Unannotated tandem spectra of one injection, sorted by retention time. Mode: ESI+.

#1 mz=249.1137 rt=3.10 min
99.0480   5
105.0725   4
135.0807   4
157.0857   8
167.1055   5
183.0821   4
187.0777   5
189.0915   6
199.0795   4
213.1119   12
227.1062   11
231.1221   9
232.1298   4
249.1144   100

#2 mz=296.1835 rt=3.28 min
89.0596   100
102.0671   20
123.0816   24
124.0801   32
133.0858   89
146.0939   17
155.0974   37
177.1119   87
199.1302   18
221.1378   26
259.1645   17
274.1702   23
277.1222   20
279.1355   25

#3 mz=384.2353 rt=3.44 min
87.0442   8
89.0596   76
102.0671   20
124.0804   19
133.0858   100
155.1009   29
177.1122   45
184.1524   10
199.1252   24
205.1304   30
211.0952   13
221.1389   19
243.1525   9
283.1609   9

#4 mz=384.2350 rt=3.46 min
89.0594   70
102.0668   21
133.0862   88
141.0570   15
155.1006   39
177.1111   53
178.1169   25
183.1504   69
199.1222   18
205.1311   100
221.1389   27
243.1529   24
265.1642   16
369.1950   14

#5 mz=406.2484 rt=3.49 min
89.0596   74
90.0624   9
102.0663   13
124.0789   14
133.0862   100
134.0899   10
146.0932   13
155.0993   48
177.1122   70
199.1231   21
221.1393   27
225.1465   19
353.2117   11
406.2497   13

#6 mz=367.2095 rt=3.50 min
107.0853   9
156.1373   11
183.1012   14
183.1492   45
185.1139   60
195.1054   10
205.1293   11
206.1356   10
225.1506   9
331.1924   9
349.2000   14
365.1544   17
365.1926   35
367.2083   100

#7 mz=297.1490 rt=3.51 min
95.0833   26
99.0421   33
105.0708   29
107.0483   63
121.0629   27
133.0656   80
223.1127   37
237.0942   82
257.2469   39
261.1197   26
279.1392   100
279.1991   30
280.1371   32
297.1520   87

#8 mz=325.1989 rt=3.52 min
95.0862   19
109.0662   17
125.0945   14
165.0890   21
167.1136   15
181.0482   12
207.1359   14
289.1829   13
291.1941   14
307.2465   15
309.2014   20
323.1451   15
323.1811   18
325.1999   100

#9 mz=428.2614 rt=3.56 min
89.0598   64
102.0656   18
111.0720   17
123.0779   13
133.0864   100
134.0892   17
155.0990   55
164.1016   14
177.1120   72
183.1482   13
199.1252   23
221.1373   27
243.1532   39
265.1639   18

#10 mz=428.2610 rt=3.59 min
89.0582   51
133.0859   100
155.0989   43
163.1090   34
177.1094   44
183.1509   50
205.1285   66
223.1322   34
231.1376   32
232.0703   35
245.1159   33
254.0939   39
357.2044   32
399.2195   40

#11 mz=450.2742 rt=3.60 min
87.0438   10
89.0598   38
102.0657   9
124.0811   13
133.0861   100
146.0952   18
155.0980   19
177.1122   74
199.1253   25
221.1379   14
243.1493   23
267.1168   10
267.1573   45
268.1625   14

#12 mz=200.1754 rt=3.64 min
85.0649   19
95.0831   44
137.0985   19
138.1036   17
141.0902   32
156.1389   68
163.0708   26
163.1216   19
166.1315   17
182.0922   17
183.1473   100
184.1490   21
185.1173   19
191.0719   16

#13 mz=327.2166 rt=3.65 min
99.0437   100
125.0961   97
139.1142   54
149.0596   60
149.0975   52
153.0905   92
163.1114   77
167.1062   62
209.1198   54
291.1980   62
293.1718   70
309.1680   81
309.2131   92
325.1927   57

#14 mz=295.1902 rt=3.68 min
99.0418   49
119.0841   51
135.0776   56
135.1176   39
153.0915   45
157.1030   51
167.1429   48
183.1068   44
199.1481   44
209.1197   40
211.1345   69
237.1495   76
277.1798   100
279.1412   74

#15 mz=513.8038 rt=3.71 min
89.0594   100
102.0657   21
133.0853   91
155.1005   18
177.1109   68
193.0502   18
199.1244   44
211.1695   28
221.1368   56
243.1514   36
265.1639   25
309.1921   18
505.2874   28
513.8047   24

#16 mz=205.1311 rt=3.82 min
99.0796   10
144.0706   8
146.0844   8
148.0808   8
171.0645   7
173.0624   10
181.0825   8
186.0926   8
186.1188   10
189.1287   14
193.0806   9
194.0847   9
203.0939   7
205.1320   100

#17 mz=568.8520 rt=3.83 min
89.0598   46
105.1093   31
133.0854   100
166.0893   46
177.1113   62
184.0737   75
188.1027   30
199.1226   25
210.1183   59
221.1403   40
232.1274   34
265.1581   23
552.3290   27
567.3143   60

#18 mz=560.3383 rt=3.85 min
89.0594   46
102.0681   32
111.0758   31
117.0914   28
124.0797   39
133.0855   100
157.0997   24
177.1124   45
217.1549   20
243.1496   45
249.1099   25
249.1484   51
265.1581   30
523.3251   23

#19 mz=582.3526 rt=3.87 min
87.0446   24
89.0584   62
102.0679   40
117.0914   22
124.0817   18
133.0855   100
155.1001   39
177.1118   86
184.0753   23
199.1218   22
221.1385   73
243.1515   33
265.1608   18
287.1802   17

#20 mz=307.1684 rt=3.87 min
99.0453   28
107.0477   57
109.0616   25
131.0493   60
135.0816   24
147.0779   31
173.0947   34
174.0990   35
187.1109   53
201.1830   32
238.0770   38
291.2463   24
305.1696   24
307.1706   100

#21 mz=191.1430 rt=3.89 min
97.0303   12
107.0523   13
121.1009   12
130.0849   18
131.0743   12
132.0801   12
133.1003   100
134.1062   14
135.0815   12
137.0947   20
149.1340   29
174.1236   17
175.1481   13
191.1456   61

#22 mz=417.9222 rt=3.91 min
80.0536   25
89.0592   66
102.0675   28
124.0798   36
133.0863   100
146.0929   24
155.0993   29
167.0706   33
173.0599   31
177.1118   49
205.0862   51
217.0858   34
221.1390   34
330.1094   23

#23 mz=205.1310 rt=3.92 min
111.0382   8
121.1068   8
127.1105   8
143.1059   10
145.0632   25
149.0974   30
163.1167   9
172.0696   8
173.0611   11
182.0978   13
187.0681   9
188.1403   8
190.0611   12
205.1315   100

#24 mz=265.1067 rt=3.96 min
99.0440   47
121.1002   26
123.0426   22
145.0661   27
173.0614   71
183.1012   22
190.0638   59
205.0839   100
205.1314   28
217.0857   19
223.0966   25
235.0958   40
249.1547   47
265.1065   35

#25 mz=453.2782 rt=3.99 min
89.0594   53
102.0685   43
124.0805   21
133.0862   100
146.0931   25
155.1005   34
166.0897   23
177.1120   47
188.1030   20
199.1251   27
221.1378   29
451.2335   22
451.2672   38
453.2791   28

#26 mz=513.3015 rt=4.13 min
87.0433   23
89.0594   80
102.0661   20
133.0863   100
146.0937   25
155.0986   33
166.0896   46
177.1118   75
188.1033   38
199.1253   34
221.1383   41
232.1294   35
243.1522   25
265.1719   27

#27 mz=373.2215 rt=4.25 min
99.0440   16
129.0928   15
170.1322   16
171.1028   14
198.1200   15
199.1338   19
211.1271   16
213.1135   25
239.0674   18
295.1945   15
315.1689   15
355.2121   14
371.1838   17
373.2251   100

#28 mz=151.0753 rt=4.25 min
80.0600   7
91.0523   16
105.0709   20
107.0848   92
108.0890   18
110.0682   6
110.1016   6
117.0587   5
133.0588   4
133.0724   4
134.1076   7
135.1040   5
138.0476   6
151.0743   100

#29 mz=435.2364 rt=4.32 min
95.0828   8
125.0974   12
193.1247   7
227.1274   7
245.1382   9
251.1321   8
319.1529   7
321.1590   7
335.1831   9
377.1903   7
417.2518   10
433.2168   30
433.2549   26
435.2365   100

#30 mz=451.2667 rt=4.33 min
107.0863   6
127.0763   6
235.0907   6
267.1226   6
267.1585   7
335.1837   21
336.1833   9
393.2181   7
394.2247   7
431.2641   11
433.2545   16
449.2490   27
449.2919   8
451.2664   100

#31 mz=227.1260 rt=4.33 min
95.0845   13
99.0790   13
109.0972   27
125.0966   25
127.0753   18
127.1099   28
139.0749   13
149.1300   16
151.1110   20
167.1066   17
209.1149   16
209.1535   25
211.1350   31
227.1254   100

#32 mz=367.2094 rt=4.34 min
101.0592   19
121.0992   21
122.1085   15
151.0736   19
163.1165   16
177.1262   28
184.0748   23
223.1306   22
287.1655   16
293.1662   17
333.2076   16
365.1921   46
365.2346   16
367.2094   100

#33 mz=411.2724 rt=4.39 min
109.1007   39
111.0829   44
127.0745   77
167.0681   38
171.0987   56
191.1396   67
193.1174   43
211.1287   46
217.1197   41
245.1514   51
249.1254   38
393.2581   71
409.2215   70
409.2542   100

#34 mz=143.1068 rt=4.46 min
83.0872   21
85.0672   56
97.1008   37
107.0876   52
108.0874   34
124.0340   6
125.0982   100
125.9846   47
143.1098   51

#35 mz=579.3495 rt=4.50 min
138.0943   15
161.0942   12
193.1206   18
265.1346   10
267.1512   10
283.1635   10
351.1834   11
363.2162   10
381.2320   10
421.2603   11
521.3109   10
523.3271   10
577.3339   62
579.3502   100

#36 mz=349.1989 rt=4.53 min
95.0861   23
139.1097   23
165.0929   25
165.1261   29
169.1096   22
173.1202   27
249.1144   35
275.1955   29
293.2123   32
305.1756   28
312.2303   25
329.2389   32
347.1799   36
349.1951   100

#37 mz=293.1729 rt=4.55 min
101.0624   21
113.0604   21
137.0614   24
145.1040   21
167.1067   32
207.1397   21
209.1532   26
249.1507   25
249.1838   24
271.0492   21
275.2066   38
277.1823   28
277.2144   26
293.1741   100

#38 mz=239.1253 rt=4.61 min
101.0643   7
137.1335   8
139.1148   7
156.1071   7
163.1090   8
164.1083   7
165.1312   9
175.1026   7
205.1250   7
220.1032   15
221.1235   13
223.1338   11
231.1271   8
239.1256   100

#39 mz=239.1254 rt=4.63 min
95.0839   21
97.1009   19
107.0859   20
121.1068   17
131.0791   19
163.0888   20
163.1472   25
178.1223   27
179.1508   20
202.8334   22
205.1561   17
218.7752   17
221.1182   26
239.1270   100

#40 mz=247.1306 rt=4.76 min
91.0527   14
113.0563   12
131.0883   14
147.0858   12
159.0821   12
171.1182   13
172.0966   22
201.1608   13
202.0980   12
205.1338   17
208.0995   13
224.0526   14
231.1333   14
247.1308   100

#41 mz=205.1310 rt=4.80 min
86.1096   9
95.0857   12
97.0636   13
118.0912   11
138.0803   11
156.0300   9
178.1177   31
184.0748   14
188.1047   10
193.0988   10
195.0996   11
202.1232   10
203.0995   10
205.1311   100

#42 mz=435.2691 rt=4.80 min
119.0849   5
125.0982   6
151.0786   7
183.0997   6
187.1081   6
227.1269   9
245.1344   11
249.1463   5
299.1991   5
415.2298   8
416.2713   6
433.2169   14
433.2574   33
435.2702   100

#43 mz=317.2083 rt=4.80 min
113.1006   31
123.1146   35
141.0897   36
147.1157   29
250.0757   29
253.1913   39
271.1997   67
277.1415   36
287.1420   59
298.2085   31
299.2006   62
301.1682   32
315.1548   35
317.2109   100

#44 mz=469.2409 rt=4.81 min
107.0842   14
163.1107   14
171.1028   18
185.1250   14
189.1186   16
209.1165   14
281.1702   18
311.1943   17
433.2693   24
449.2610   16
451.2741   14
453.2559   22
467.2237   21
469.2428   100

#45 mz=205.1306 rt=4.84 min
87.0438   13
95.0838   12
124.0539   12
125.0967   12
144.1063   12
149.0961   20
152.0576   15
161.1043   13
165.0954   16
176.0799   12
178.1166   11
188.1074   14
203.1165   17
205.1302   100

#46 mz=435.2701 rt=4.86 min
87.0420   3
91.0521   4
125.0977   4
139.0773   4
155.1061   3
165.0935   3
195.0969   3
227.1295   3
245.1401   6
389.2292   4
415.2486   3
433.2212   13
433.2574   20
435.2725   100

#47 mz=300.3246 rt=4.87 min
101.0612   6
107.0504   14
129.0567   5
143.0511   6
183.1205   6
196.1257   6
223.1701   6
226.1253   7
239.1788   6
257.1960   5
258.2618   5
259.1160   5
292.1223   7
300.3262   100

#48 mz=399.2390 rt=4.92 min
125.0967   41
139.1090   30
171.0983   30
173.1326   36
193.1236   31
211.1330   100
227.1272   29
293.2098   32
379.2468   40
380.2470   29
381.2225   31
383.2445   49
397.2544   36
399.2377   89

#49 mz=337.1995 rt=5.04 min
121.0740   15
128.0469   16
138.0594   17
175.0791   17
197.1125   27
205.1019   17
232.1318   18
306.1849   15
320.1949   22
321.2048   27
328.9756   15
335.1758   26
335.2178   43
337.1988   100

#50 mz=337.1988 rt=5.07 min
159.1155   47
165.0917   63
179.1119   47
193.1590   39
195.0998   38
213.1166   67
277.1747   50
281.1173   38
319.2278   70
320.2385   51
335.1829   61
335.2192   76
335.2871   53
337.2007   100

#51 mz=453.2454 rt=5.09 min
99.0441   16
137.0964   15
167.1068   21
183.1026   14
184.0728   18
186.0628   15
227.1298   20
343.2218   18
403.2057   21
435.3236   15
451.1922   15
451.2669   50
451.3874   18
453.2423   100

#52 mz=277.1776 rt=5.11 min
95.0838   15
123.0816   9
127.0769   10
152.0699   11
158.1105   12
172.1413   16
205.0962   10
205.1218   11
209.1187   11
255.1058   11
258.1423   11
258.2622   11
259.1693   11
277.1772   100

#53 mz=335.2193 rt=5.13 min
123.1190   8
149.0597   15
171.1377   10
183.1147   10
191.1407   10
195.1232   10
241.0943   8
259.1576   11
305.1525   8
317.1660   12
317.2103   8
333.1656   12
333.2065   11
335.2192   100

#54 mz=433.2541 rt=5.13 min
159.1111   12
165.1286   10
167.0939   8
189.1150   9
195.0997   9
197.1320   10
205.1360   9
227.1262   13
250.9632   9
282.1613   9
413.2475   10
431.2104   9
431.2435   23
433.2557   100

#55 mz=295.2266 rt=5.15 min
93.0689   67
109.1018   68
121.1001   63
137.1301   61
149.0221   56
177.1642   100
193.1222   99
195.1733   61
197.1349   54
209.1209   72
277.2179   94
278.2172   88
279.1939   84
279.2298   62

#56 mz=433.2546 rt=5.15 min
107.0854   11
133.0668   19
225.0148   10
227.1362   17
233.1143   16
249.1463   11
291.1538   15
305.1805   11
377.2353   11
413.2593   14
414.2560   18
431.2034   18
431.2433   11
433.2572   100

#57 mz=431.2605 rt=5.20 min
105.0720   13
111.0423   7
133.0649   42
207.1098   6
259.1480   6
291.1538   6
297.1357   17
298.1408   7
305.7014   6
395.2743   6
397.2679   7
429.2787   9
429.3134   6
431.2620   100

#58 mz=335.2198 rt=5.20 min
93.0708   15
102.0601   13
127.1127   13
155.1036   17
211.2082   12
221.2285   13
227.1099   15
248.0773   13
270.1074   14
313.1711   12
319.2231   18
333.1643   18
333.2033   16
335.2191   100

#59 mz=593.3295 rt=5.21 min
171.1008   18
197.1153   20
207.1385   18
227.1254   30
277.1784   24
293.1749   22
309.1695   17
377.1909   24
403.1948   18
557.2913   40
573.3636   23
591.3134   54
591.3455   46
593.3298   100

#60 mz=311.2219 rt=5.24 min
123.0775   65
125.0961   83
139.0766   65
139.1104   70
201.1295   93
219.1041   72
219.1402   80
229.1970   65
255.0871   71
275.2009   100
293.2112   71
294.1831   73
309.2018   70
311.2179   72

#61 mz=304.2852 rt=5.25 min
133.1036   5
141.0940   5
148.0398   5
173.0701   4
181.1282   4
190.2077   4
209.0816   5
237.0403   4
241.0823   5
256.2632   28
257.2668   6
267.1872   7
287.1966   6
304.2841   100

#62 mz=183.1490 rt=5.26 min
93.0690   14
105.0328   81
107.0854   15
123.0490   14
123.0734   14
124.0474   14
144.9263   16
156.1381   86
157.1420   31
165.1298   16
166.0934   13
166.1318   18
173.0936   14
183.1484   100

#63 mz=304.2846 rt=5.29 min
88.0819   8
99.0836   8
161.0565   8
181.1208   13
183.0811   7
213.1224   9
227.0891   7
251.1208   8
256.2615   28
257.2614   10
263.1210   14
267.1930   7
291.1787   9
304.2853   100

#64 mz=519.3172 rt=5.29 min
99.0460   10
119.0829   10
167.1043   13
197.1321   10
213.1195   13
273.1825   11
324.2650   10
333.2018   11
343.1850   10
493.2729   11
501.2865   12
517.2758   32
517.3116   43
519.3123   100

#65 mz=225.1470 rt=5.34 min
91.0565   32
99.0816   30
122.0999   28
127.1099   44
129.0615   37
147.1176   32
165.1251   31
180.9621   33
189.1452   35
191.0666   31
191.1436   28
204.0840   31
209.1589   93
225.1462   100

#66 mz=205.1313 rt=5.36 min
91.0375   17
102.0642   23
107.0874   24
141.0969   23
149.1836   23
155.0658   24
164.0016   19
180.0354   18
181.0612   22
181.1040   25
185.0879   17
186.1117   21
195.0943   18
205.1315   100

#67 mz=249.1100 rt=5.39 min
97.0675   11
112.9907   10
121.1046   12
127.0522   10
135.1179   12
156.1444   11
165.1644   13
170.0571   11
187.8649   10
190.0950   10
203.1393   10
208.1338   12
233.1779   10
249.1101   100

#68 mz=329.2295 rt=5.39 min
109.1016   7
135.1202   6
139.1154   6
155.1052   8
179.1108   7
212.1269   11
213.1229   6
223.1339   6
240.0922   9
254.1399   9
277.2076   7
311.1914   7
313.2286   7
329.2301   100

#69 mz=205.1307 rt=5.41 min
80.0511   10
93.0688   10
101.0595   18
105.0725   9
145.0458   9
149.1034   13
150.0955   16
158.0855   12
161.1043   10
164.0472   12
167.0913   14
178.1251   12
189.1122   12
205.1315   100

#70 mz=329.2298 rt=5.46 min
95.0877   6
99.0797   5
113.0964   6
151.1104   8
167.0929   6
177.0839   5
180.1127   6
189.1010   6
195.1080   6
207.2113   6
213.1659   5
275.2021   8
295.2242   6
329.2304   100

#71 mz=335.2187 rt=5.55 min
85.0981   9
151.0959   9
179.0765   10
185.1529   10
185.1962   10
213.1777   11
223.0718   16
238.0975   16
255.0744   9
275.2116   11
314.1362   10
319.2280   13
333.2012   18
335.2191   100

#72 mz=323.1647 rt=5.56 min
105.0706   8
107.0487   8
133.0651   18
151.0769   8
157.0999   10
161.0596   16
176.0837   27
177.0890   17
185.0970   12
205.0943   6
229.1201   7
281.1199   8
321.2018   9
323.1649   100

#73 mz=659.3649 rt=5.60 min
117.0909   82
175.1328   100
176.1352   35
209.1172   46
227.1293   94
233.1747   54
291.2153   52
349.2620   34
397.2196   38
415.2298   64
453.2498   62
623.3428   40
657.4734   64
659.3704   69

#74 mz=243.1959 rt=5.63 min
99.0815   56
100.0875   31
125.1369   36
127.0702   30
133.1058   31
141.0845   60
141.1223   31
150.1012   42
164.0295   31
179.1868   43
183.1554   66
207.1421   49
225.2295   38
243.1940   100

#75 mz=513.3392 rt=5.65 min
109.0653   15
151.1131   11
153.0891   13
155.1052   13
171.0983   17
177.0893   17
227.1249   14
245.1491   14
251.2012   11
315.1667   19
479.2770   11
495.3200   16
511.3225   23
513.3370   100

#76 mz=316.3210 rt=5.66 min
106.0861   17
111.0792   6
111.1160   5
135.1157   6
143.1083   7
155.1054   5
245.2249   7
263.2641   6
271.2098   6
279.2325   13
281.2401   5
297.2349   6
299.2602   9
316.3203   100

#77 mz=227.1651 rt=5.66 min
75.0655   45
83.0846   37
89.0586   36
95.0956   55
96.0869   37
111.1137   36
127.1140   100
127.1302   41
148.1123   38
163.1105   39
169.1226   37
178.9807   37
183.1780   42
209.1517   56

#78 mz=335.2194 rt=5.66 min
89.0594   23
127.1128   20
135.0788   16
151.0983   16
172.0984   20
174.0923   16
219.1104   18
221.1932   16
261.0302   24
291.1313   17
316.1777   21
319.2305   44
333.2041   28
335.2193   100

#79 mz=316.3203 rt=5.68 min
95.0876   6
135.0810   6
147.1163   6
149.0598   10
245.2298   6
256.1103   6
263.2357   6
264.2386   6
279.2295   10
281.2459   8
297.2440   6
299.1664   6
299.2553   10
316.3204   100

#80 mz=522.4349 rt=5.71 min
112.0523   9
240.2691   62
241.2681   7
245.0432   8
281.2173   8
337.2735   7
347.2328   7
471.3487   12
489.3536   10
506.2500   6
519.3207   11
520.2841   12
520.3292   6
522.4348   100

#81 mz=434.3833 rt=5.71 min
93.0305   6
95.0839   8
101.0584   5
123.0441   5
145.1010   8
199.1414   5
201.1664   5
240.2681   31
241.2734   6
242.2820   5
281.1839   5
306.1572   5
412.1205   5
434.3841   100

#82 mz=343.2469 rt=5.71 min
97.1048   40
99.0813   57
127.1117   71
163.1147   61
167.1094   45
173.1144   73
174.1229   37
189.1140   63
227.1273   68
249.1840   42
291.2635   46
325.2034   100
325.2787   39
343.2473   69

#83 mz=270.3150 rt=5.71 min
107.0856   9
123.1147   9
135.1180   18
137.1010   10
140.0686   9
158.1874   20
161.1347   11
167.1094   9
223.2112   9
225.1639   10
235.2051   14
251.1983   15
253.1789   11
270.3166   100

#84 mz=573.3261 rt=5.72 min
125.0951   36
141.0939   38
171.1018   45
227.1275   100
267.1555   31
331.1815   39
355.2212   51
369.2185   34
385.2229   94
399.2353   39
401.2162   39
402.2117   32
555.3196   73
571.3331   50

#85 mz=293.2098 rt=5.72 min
99.0480   23
135.0833   20
137.0987   20
165.1298   24
172.0958   20
195.1414   20
198.0711   24
205.2017   21
209.1591   21
221.0455   31
235.1402   21
276.1628   22
291.1482   20
293.2065   100

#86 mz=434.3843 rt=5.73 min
97.0676   12
99.0870   11
145.1058   11
188.1595   11
213.1108   11
227.1265   13
236.1748   14
240.2691   49
241.2704   33
245.1393   12
259.1674   12
414.1636   14
415.1936   11
434.3816   100

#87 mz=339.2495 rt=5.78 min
85.0650   14
93.0669   14
133.0645   19
213.1194   16
229.1108   14
231.1030   15
249.2309   14
252.1614   15
279.1871   14
317.1745   22
321.1736   22
337.0966   16
337.2375   35
339.2501   100

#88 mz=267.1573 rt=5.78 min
99.0810   10
120.0937   12
121.1024   10
131.0859   10
205.2016   16
209.1230   12
225.1101   10
229.0916   10
231.1889   12
238.9354   10
248.1274   13
249.1858   15
251.1963   12
267.1564   100

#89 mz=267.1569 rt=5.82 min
85.0650   17
109.1000   17
111.0424   23
119.0866   17
125.0946   26
133.1058   22
165.1262   22
179.1801   17
191.1127   18
246.1335   16
249.1488   26
251.2041   24
259.1481   18
267.1562   100

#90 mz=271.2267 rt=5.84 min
95.0876   45
109.1011   36
111.1186   35
121.1077   27
123.1191   36
141.0884   31
147.1165   31
155.0335   27
163.1548   29
177.1660   27
217.1963   32
235.2053   100
236.2105   27
271.2241   56

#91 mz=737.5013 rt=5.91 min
95.0490   4
133.1028   6
280.1654   4
289.1751   5
408.2996   4
423.2614   5
447.1938   4
716.4878   4
722.4575   4
734.4402   4
735.3461   4
735.4083   4
735.4739   13
737.4990   100

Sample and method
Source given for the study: environmental samples
Mass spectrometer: maXis
Study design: MS/MS data were collected from surfaces inside houses along a gradient of urbanization in the Amazon. Samples are from walls and floors in kitchens, bedrooms and living rooms of villages.
This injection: setting: houses along an urbanization gradient, Amazon; material: house surface swab
Project: Amazon urbanization - housing analysis
Keywords: urbanization, housing, Amazon, environment
